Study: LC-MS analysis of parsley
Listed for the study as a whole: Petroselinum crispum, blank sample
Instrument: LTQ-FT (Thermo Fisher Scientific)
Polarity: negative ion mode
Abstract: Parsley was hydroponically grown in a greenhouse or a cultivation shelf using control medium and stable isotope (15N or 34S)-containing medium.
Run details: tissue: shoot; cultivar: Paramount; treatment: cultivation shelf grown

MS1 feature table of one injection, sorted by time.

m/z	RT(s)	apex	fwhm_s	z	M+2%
516.978	1858	2.2e4	42	-	-
511.077	1858	2.0e4	38	-	-
563.835	1858	1.6e4	50	-	-
375.166	1858	1.6e4	20	-	-
411.088	1858	1.0e4	20	-	-
648.212	1861	5.7e4	16	1	-
375.129	1861	1.7e4	41	-	-
479.140	1861	1.4e4	28	-	-
735.285	1861	1.3e4	10	-	-
427.182	1864	7.5e4	17	-	-
359.098	1864	5.1e4	20	-	-
526.156	1864	2.2e4	17	-	-
499.202	1864	2.1e4	36	-	-
490.179	1864	1.3e4	14	-	-
405.139	1864	1.2e4	27	-	-
449.202	1868	1.1e5	23	1	-
481.133	1868	6.3e4	23	-	-
369.140	1868	2.5e4	25	-	-
236.056	1868	2.0e4	40	-	-
425.166	1868	1.7e4	29	-	-
315.073	1868	1.5e4	16	-	-
501.124	1868	1.2e4	25	-	-
351.113	1868	1.1e4	11	-	-
301.056	1872	1.6e5	19	1	-
469.156	1872	7.2e4	33	1	-
379.161	1872	3.5e4	28	-	-
381.141	1872	1.5e4	29	-	-
339.129	1872	1.3e4	62	-	-
454.128	1872	1.3e4	19	-	-
471.172	1872	1.2e4	16	-	-
451.190	1872	1.0e4	29	-	-
461.130	1875	1.2e5	37	1	-
439.146	1875	4.5e4	17	-	-
325.150	1875	2.5e4	21	-	-
541.212	1875	2.3e4	25	-	-
395.156	1875	1.4e4	25	-	-
389.145	1880	1.8e4	29	-	-
699.235	1885	4.8e4	18	-	-
263.113	1885	4.7e4	34	-	-
367.161	1885	3.5e4	34	-	-
671.276	1885	2.7e4	26	-	-
616.218	1885	1.8e4	33	-	-
383.192	1885	1.6e4	34	-	-
413.167	1885	1.5e4	18	-	-
370.099	1885	1.3e4	33	-	-
629.265	1885	1.3e4	22	-	-
409.171	1889	9.7e4	26	1	-
621.166	1889	8.2e4	18	1	-
391.123	1889	4.4e4	34	-	-
403.124	1889	4.0e4	38	-	-
363.166	1889	1.6e4	23	-	-
357.118	1889	1.3e4	30	-	-
467.175	1889	1.1e4	29	-	-
505.156	1893	3.5e4	36	1	-
513.216	1893	3.0e4	49	1	-
377.145	1893	2.5e4	52	-	-
445.134	1893	2.5e4	36	-	-
647.219	1893	1.9e4	53	-	-
509.216	1893	1.9e4	36	-	-
419.119	1893	1.8e4	41	-	-
693.220	1893	1.6e4	28	-	-
627.156	1898	1.1e5	32	-	-
390.134	1898	2.6e4	32	-	-
625.270	1898	1.2e4	20	-	-
411.096	1898	1.1e4	27	-	-
523.202	1902	9.2e4	28	1	-
659.236	1902	6.1e4	16	-	-
373.114	1902	6.1e4	38	1	-
563.124	1902	3.5e4	16	-	-
655.281	1902	2.6e4	24	1	-
407.155	1902	2.4e4	45	-	-
681.223	1902	2.4e4	26	-	-
307.104	1902	2.2e4	16	-	-
309.119	1902	2.1e4	34	-	-
293.124	1902	1.9e4	68	-	-
323.134	1902	1.9e4	51	-	-
785.307	1902	1.6e4	20	-	-
553.213	1902	1.2e4	76	-	-
361.116	1902	1.1e4	34	-	-
539.198	1902	9.9e3	33	-	-
653.266	1906	7.8e4	20	-	-
475.109	1906	7.3e4	19	1	-
673.252	1906	4.2e4	20	-	-
521.154	1906	2.5e4	27	1	-
395.194	1906	2.1e4	28	-	-
703.260	1906	1.6e4	23	-	-
717.281	1906	1.5e4	19	-	-
639.213	1906	1.1e4	27	-	-
967.442	1906	1.0e4	40	-	-
469.161	1909	6.0e4	11	-	-
365.145	1909	5.1e4	19	-	-
501.218	1909	3.6e4	27	1	-
628.159	1909	3.4e4	23	-	-
337.151	1909	3.1e4	68	-	-
507.206	1913	1.2e5	23	1	-
377.181	1913	5.1e4	23	1	-
472.157	1913	2.1e4	29	-	-
335.135	1913	1.7e4	33	-	-
351.130	1916	1.4e5	34	1	-
449.166	1916	1.3e5	33	1	-
515.233	1916	2.9e4	43	1	-
447.186	1916	2.8e4	19	-	-
204.030	1916	2.6e4	31	-	-
654.211	1916	1.8e4	18	-	-
503.140	1916	1.7e4	34	-	-
671.148	1916	1.6e4	26	-	-
713.288	1916	1.3e4	22	-	-
527.233	1916	1.2e4	33	-	-
408.150	1921	7.1e4	22	-	-
547.131	1921	4.8e4	18	1	-
550.192	1921	4.5e4	14	1	-
483.136	1921	3.6e4	18	-	-
795.331	1921	3.6e4	25	-	-
697.291	1921	3.4e4	26	-	-
381.132	1921	3.1e4	22	-	-
345.155	1921	2.3e4	22	-	-
414.125	1921	2.2e4	26	-	-
435.186	1921	1.5e4	30	-	-
439.144	1921	1.4e4	27	-	-
843.106	1921	1.4e4	43	-	-
490.077	1921	1.4e4	25	-	-
801.303	1921	1.3e4	19	-	-
433.172	1921	1.3e4	30	-	-
899.343	1921	1.1e4	18	-	-
451.182	1925	8.0e4	33	1	-
478.205	1925	4.1e4	31	-	-
405.177	1925	3.0e4	37	-	-
461.165	1925	1.9e4	30	-	-
962.255	1925	1.1e4	18	-	-
527.141	1925	1.0e4	32	-	-
359.098	1928	1.3e5	32	-	-
493.156	1928	2.2e4	25	-	-
325.096	1928	1.2e4	32	-	-
337.113	1928	9.9e3	43	-	-
569.208	1931	5.3e4	31	-	-
597.202	1931	2.8e4	35	-	-
381.176	1931	2.7e4	27	-	-
343.103	1931	2.6e4	38	-	-
575.219	1935	1.6e4	50	-	-
564.137	1935	1.1e4	23	-	-
611.219	1935	1.0e4	72	-	-
395.157	1940	1.2e4	46	-	-
360.101	1944	2.2e4	28	-	-
541.142	1944	2.1e4	13	-	-
425.154	1944	2.1e4	27	-	-
609.147	1944	1.4e4	17	-	-
925.283	1944	1.3e4	22	-	-
557.169	1944	1.1e4	22	-	-
469.192	1948	1.6e5	25	1	5
411.187	1948	3.7e4	22	-	-
455.178	1948	2.2e4	35	-	-
443.176	1948	2.0e4	28	-	-
537.183	1948	2.0e4	43	-	-
466.166	1948	1.2e4	31	-	-
405.140	1952	1.2e5	30	1	-
411.128	1952	8.2e4	23	-	-
325.150	1952	4.6e4	20	-	-
549.179	1952	2.4e4	20	-	-
549.111	1952	1.9e4	17	-	-
398.108	1952	1.8e4	20	-	-
359.134	1952	1.4e4	27	-	-
461.131	1952	1.4e4	18	-	-
333.119	1952	1.2e4	27	-	-
281.124	1952	9.7e3	22	-	-
424.154	1957	9.0e4	31	-	-
625.274	1957	1.7e4	36	-	-
331.104	1957	1.7e4	29	-	-
667.247	1959	1.2e5	16	1	-
587.255	1959	3.2e4	10	-	-
847.305	1959	3.2e4	24	-	-
725.213	1959	2.9e4	38	-	-
421.171	1959	2.4e4	45	-	-
599.198	1959	2.2e4	29	-	-
777.299	1962	4.3e4	16	1	-
593.208	1962	3.5e4	12	-	-
861.302	1962	2.8e4	22	-	-
518.840	1962	1.1e4	64	-	-
491.148	1962	9.6e3	16	-	-
719.236	1964	1.2e5	12	1	-
729.281	1964	7.3e4	34	1	-
441.125	1964	4.6e4	34	-	-
791.278	1964	3.0e4	17	-	-
495.138	1964	2.2e4	18	-	-
695.201	1964	1.9e4	12	-	-
715.138	1964	1.6e4	9	-	-
615.031	1964	1.4e4	29	-	-
560.326	1964	1.2e4	68	-	-
353.109	1966	1.6e5	37	1	-
727.266	1966	1.2e5	15	1	-
653.268	1966	9.2e4	34	1	-
653.169	1966	8.3e4	31	1	-
479.178	1966	8.1e4	31	1	-
757.280	1966	6.2e4	29	-	-
987.320	1966	5.2e4	29	1	-
831.315	1966	4.8e4	13	1	-
367.161	1966	4.7e4	19	-	-
668.126	1966	4.3e4	29	1	-
487.170	1966	4.3e4	34	-	-
489.186	1966	3.2e4	34	-	-
641.224	1966	3.1e4	12	-	-
639.167	1966	3.1e4	26	-	-
977.239	1966	3.0e4	26	-	-
785.307	1966	2.2e4	38	-	-
123.045	1966	2.0e4	29	-	-
967.420	1966	1.8e4	42	-	-
659.216	1966	1.8e4	19	-	-
945.302	1966	1.7e4	24	-	-
759.292	1966	1.6e4	30	-	-
269.088	1966	1.4e4	197	-	-
616.111	1966	1.1e4	24	-	-
419.155	1966	1.1e4	47	-	-
614.998	1966	1.1e4	21	-	-
370.099	1968	1.1e5	18	1	-
221.103	1968	6.0e4	34	-	-
465.161	1968	5.4e4	35	-	-
637.198	1968	3.6e4	26	-	-
671.280	1968	3.5e4	26	1	-
961.284	1968	3.5e4	29	-	-
801.302	1968	3.4e4	22	-	-
515.202	1968	2.8e4	26	-	-
811.297	1968	1.9e4	15	-	-
689.247	1968	1.3e4	11	-	-
614.935	1968	1.2e4	13	2	-
560.331	1968	1.1e4	39	-	-
525.219	1971	1.6e5	38	1	-
685.256	1971	3.2e4	23	-	-
539.198	1971	2.5e4	26	-	-
514.156	1971	2.2e4	26	-	-
391.065	1971	2.2e4	37	-	-
500.142	1971	1.9e4	23	-	-
665.228	1971	1.8e4	31	-	-
585.240	1971	1.2e4	23	-	-
681.225	1971	9.9e3	31	-	-
809.286	1975	5.5e4	15	-	-
377.145	1975	3.6e4	34	-	-
394.179	1975	2.8e4	17	-	-
483.172	1975	2.7e4	29	-	-
833.327	1975	2.5e4	29	-	-
343.080	1975	2.2e4	34	-	-
501.173	1975	1.5e4	17	-	-
707.247	1975	1.4e4	24	-	-
711.307	1979	4.1e4	31	-	-
758.284	1979	2.3e4	37	-	-
697.256	1979	1.7e4	26	-	-
613.233	1979	1.7e4	34	-	-
750.210	1979	1.6e4	73	-	-
561.199	1979	1.3e4	73	-	-
265.118	1979	1.3e4	29	-	-
491.143	1979	1.2e4	22	-	-
615.787	1979	1.1e4	19	-	-
488.172	1979	9.7e3	31	-	-
467.051	1983	4.2e4	19	-	-
953.372	1983	4.2e4	22	1	-
1085.326	1983	2.8e4	12	-	-
722.235	1983	2.5e4	19	-	-
765.250	1983	2.0e4	33	-	-
479.858	1983	1.3e4	29	-	-
452.027	1983	9.9e3	29	-	-
789.339	1986	8.6e4	19	1	-
709.291	1986	5.4e4	22	1	-
629.226	1986	4.0e4	25	-	-
621.202	1986	3.3e4	12	-	-
619.231	1986	1.7e4	19	-	-
647.217	1986	1.5e4	27	-	-
595.265	1986	1.2e4	32	-	-
823.234	1986	1.1e4	22	-	-
631.282	1988	8.1e4	18	1	-
623.181	1988	7.4e4	14	-	-
637.271	1988	6.3e4	15	1	-
669.262	1988	5.9e4	30	-	-
447.116	1988	3.7e4	30	-	-
497.188	1988	3.3e4	25	-	-
962.258	1988	2.9e4	38	-	-
601.239	1988	2.7e4	25	-	-
447.186	1988	2.4e4	22	-	-
777.343	1988	2.4e4	25	-	-
775.329	1988	2.0e4	27	-	-
659.233	1988	1.9e4	18	-	-
590.192	1988	1.5e4	11	-	-
435.150	1988	1.2e4	22	-	-
753.241	1990	6.5e4	11	-	-
471.172	1990	1.9e4	22	-	-
670.256	1990	1.8e4	35	-	-
529.124	1990	1.0e4	18	-	-
315.072	1993	1.3e5	18	1	-
375.166	1993	7.7e4	18	1	-
747.230	1993	6.9e4	15	-	-
369.176	1993	4.8e4	21	-	-
339.129	1993	3.6e4	27	-	-
515.146	1993	2.0e4	18	-	-
535.200	1993	2.0e4	14	-	-
877.298	1997	6.6e4	16	1	-
494.151	1997	6.6e4	16	-	-
565.177	1997	6.4e4	18	1	-
557.171	1997	5.2e4	16	-	-
855.314	1997	5.2e4	18	-	-
513.217	1997	4.3e4	22	-	-
909.323	1997	4.1e4	13	-	-
467.133	1997	3.0e4	23	-	-
667.205	1997	2.5e4	16	-	-
321.119	1997	2.3e4	31	-	-
853.338	1997	2.0e4	25	-	-
401.144	1997	1.9e4	32	-	-
639.196	2000	1.2e5	13	-	-
769.275	2000	1.2e5	13	1	-
587.124	2000	3.9e4	13	-	-
293.124	2000	3.2e4	30	-	-
299.113	2000	2.9e4	18	-	-
591.192	2000	2.4e4	33	-	-
755.299	2000	2.0e4	13	-	-
745.256	2000	1.6e4	20	-	-
460.130	2000	1.1e4	19	-	-
361.151	2000	9.8e3	19	-	-
881.329	2004	1.4e5	13	1	16
515.234	2004	6.5e4	29	1	-
749.287	2004	4.2e4	12	-	-
337.113	2004	2.9e4	19	-	-
467.178	2004	2.9e4	22	-	-
637.233	2004	2.8e4	13	-	-
545.154	2004	2.4e4	22	-	-
207.033	2006	5.2e4	39	-	-
787.286	2006	4.1e4	21	-	-
625.270	2006	2.2e4	16	-	-
577.174	2006	1.4e4	22	-	-
409.172	2006	1.4e4	57	-	-
357.119	2006	1.4e4	16	-	-
657.207	2010	9.3e4	28	1	-
541.247	2010	4.8e4	22	-	-
452.187	2010	1.4e4	21	-	-
439.144	2010	1.2e4	18	-	-
395.156	2010	1.2e4	34	-	-
383.193	2010	1.1e4	32	-	-
365.145	2010	9.7e3	34	-	-
407.156	2013	4.8e4	39	1	-
417.103	2013	1.8e4	25	-	-
537.184	2013	1.2e4	32	-	-
419.118	2013	1.1e4	23	-	-
363.166	2013	1.1e4	22	-	-
373.114	2013	1.0e4	12	-	-
395.192	2016	7.8e4	16	1	-
323.134	2016	6.4e4	22	-	-
765.244	2016	4.9e4	19	1	33
379.161	2016	3.9e4	19	-	-
773.307	2016	3.3e4	25	-	-
607.259	2016	1.9e4	15	-	-
605.181	2016	1.3e4	19	-	-
631.244	2016	1.1e4	21	-	-
405.176	2019	1.5e5	28	1	-
451.182	2019	7.0e4	28	-	-
837.266	2019	7.0e4	12	1	-
829.334	2019	6.3e4	15	1	-
583.188	2019	4.1e4	21	-	-
389.109	2019	3.6e4	19	-	-
343.103	2019	3.5e4	16	-	-
497.187	2019	1.3e4	22	-	-
931.403	2022	1.2e5	16	1	-
387.094	2022	4.8e4	16	-	-
512.162	2022	3.0e4	25	-	-
785.309	2022	2.8e4	16	-	-
689.270	2022	2.5e4	19	-	-
487.144	2022	2.4e4	34	-	-
489.162	2022	2.3e4	16	-	-
869.336	2022	2.0e4	16	-	-
544.224	2022	2.0e4	12	-	-
487.202	2022	1.8e4	32	-	-
795.329	2022	1.7e4	26	-	-
599.091	2022	1.7e4	16	-	-
937.309	2022	1.1e4	16	-	-
1062.335	2025	5.6e4	10	-	-
359.134	2025	3.9e4	20	-	-
507.207	2025	3.3e4	22	-	-
414.104	2029	1.4e5	32	1	-
927.372	2029	7.6e4	14	1	-
571.250	2029	2.3e4	14	-	-
465.160	2029	1.1e4	16	-	-
335.135	2032	9.2e4	28	-	-
575.199	2032	4.9e4	18	-	-
860.241	2032	3.6e4	19	-	-
443.196	2032	2.9e4	22	-	-
904.280	2036	1.4e5	26	1	-
703.304	2036	1.2e5	19	1	-
529.178	2036	8.1e4	29	-	-
833.233	2036	6.1e4	26	1	-
857.284	2036	5.8e4	16	-	-
579.156	2036	5.1e4	32	-	-
483.191	2036	2.9e4	18	-	-
561.199	2036	2.5e4	18	-	-
755.259	2040	1.6e5	19	1	-
471.207	2040	5.3e4	22	-	-
965.278	2044	1.2e5	18	-	-
285.062	2044	1.1e5	18	-	-
539.198	2044	1.0e5	26	1	-
457.133	2044	9.6e4	26	-	-
888.308	2044	8.7e4	26	-	-
897.253	2044	3.9e4	17	-	-
475.145	2044	3.7e4	38	-	-
747.098	2044	3.3e4	38	-	-
483.202	2044	3.0e4	35	-	-
812.370	2044	2.5e4	19	-	-
627.214	2044	2.3e4	22	-	-
